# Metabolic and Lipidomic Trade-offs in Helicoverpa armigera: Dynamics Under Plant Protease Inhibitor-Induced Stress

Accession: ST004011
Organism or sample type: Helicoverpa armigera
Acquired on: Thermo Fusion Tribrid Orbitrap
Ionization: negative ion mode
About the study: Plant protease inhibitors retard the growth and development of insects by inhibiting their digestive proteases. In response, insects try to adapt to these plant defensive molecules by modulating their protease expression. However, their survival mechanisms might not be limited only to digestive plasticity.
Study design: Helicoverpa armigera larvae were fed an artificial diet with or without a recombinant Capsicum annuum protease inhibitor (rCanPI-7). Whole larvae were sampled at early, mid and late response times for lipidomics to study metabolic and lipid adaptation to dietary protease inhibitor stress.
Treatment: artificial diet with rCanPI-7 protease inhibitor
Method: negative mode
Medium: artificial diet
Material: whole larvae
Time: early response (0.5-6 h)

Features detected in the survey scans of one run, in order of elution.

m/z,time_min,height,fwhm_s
695.522,5.86,2.1e4,16
526.876,5.86,2.1e4,76
282.855,5.86,1.9e4,104
458.879,5.86,1.9e4,77
254.917,5.86,1.9e4,55
534.154,5.86,1.8e4,18
660.397,5.86,1.7e4,21
543.300,5.86,1.5e4,11
711.407,5.86,1.5e4,37
279.242,5.86,1.4e4,16
687.157,5.86,1.4e4,42
415.208,5.86,1.4e4,16
749.128,5.86,1.3e4,20
594.853,5.86,1.3e4,34
297.153,5.86,1.2e4,20
594.865,5.86,1.2e4,64
817.115,5.86,1.2e4,23
681.141,5.86,1.1e4,18
470.161,5.86,1.1e4,13
481.353,5.86,1.1e4,16
693.548,5.86,1.1e4,21
885.103,5.86,1.1e4,23
847.382,5.86,1.0e4,30
331.149,5.86,1.0e4,13
231.931,5.86,1.0e4,7
785.418,5.86,9.7e3,21
891.120,5.86,9.7e3,23
613.153,5.86,9.5e3,20
455.112,5.89,3.9e4,16
362.941,5.89,3.8e4,176
377.164,5.89,3.7e4,21
377.273,5.89,3.1e4,21
339.200,5.89,2.4e4,29
627.424,5.89,2.3e4,33
341.109,5.89,2.3e4,21
587.432,5.89,2.2e4,41
294.953,5.89,1.7e4,175
619.170,5.89,1.7e4,18
485.258,5.89,1.6e4,20
707.474,5.89,1.6e4,20
823.132,5.89,1.3e4,40
379.921,5.89,1.3e4,122
755.145,5.89,1.2e4,20
393.187,5.89,1.1e4,11
768.483,5.89,1.1e4,44
310.174,5.89,1.1e4,39
221.154,5.89,1.0e4,34
786.493,5.89,9.5e3,29
398.886,5.89,9.5e3,115
538.148,5.89,9.3e3,18
485.069,5.92,8.8e4,14
242.943,5.92,6.0e4,212
473.282,5.92,5.6e4,39
603.114,5.92,5.3e4,14
338.197,5.92,4.8e4,51
557.108,5.92,4.0e4,14
405.161,5.92,3.7e4,25
513.063,5.92,2.9e4,14
535.356,5.92,2.4e4,14
405.268,5.92,2.3e4,9
447.145,5.92,2.0e4,20
606.136,5.92,1.5e4,20
438.207,5.92,1.4e4,30
545.385,5.92,1.3e4,13
279.224,5.92,1.1e4,14
264.934,5.92,1.1e4,29
415.285,5.92,1.0e4,9
613.315,5.95,6.4e4,13
532.302,5.95,5.8e4,12
642.396,5.95,5.2e4,16
607.459,5.95,4.5e4,101
600.289,5.95,3.5e4,12
317.951,5.95,2.9e4,76
236.105,5.95,2.7e4,39
668.277,5.95,2.5e4,14
736.264,5.95,2.1e4,11
691.331,5.95,1.8e4,13
804.252,5.95,1.5e4,12
872.239,5.95,9.0e3,9
1057.367,5.95,8.9e3,11
354.301,5.98,5.4e4,11
361.163,5.98,4.6e4,29
381.163,5.98,1.7e4,20
489.304,5.98,1.6e4,16
640.334,5.98,1.5e4,14
695.412,5.98,1.1e4,55
378.167,5.98,1.0e4,16
628.427,5.98,9.1e3,46
309.170,6.01,5.4e4,43
615.390,6.01,3.7e4,20
702.515,6.01,1.6e4,24
295.183,6.01,1.0e4,39
318.947,6.01,1.0e4,43
257.052,6.01,9.8e3,48
1006.644,6.04,3.5e4,11
1028.626,6.04,1.6e4,11
607.447,6.04,1.0e4,27
790.526,6.04,8.9e3,32
919.474,6.07,3.9e4,45
619.295,6.07,9.8e3,11
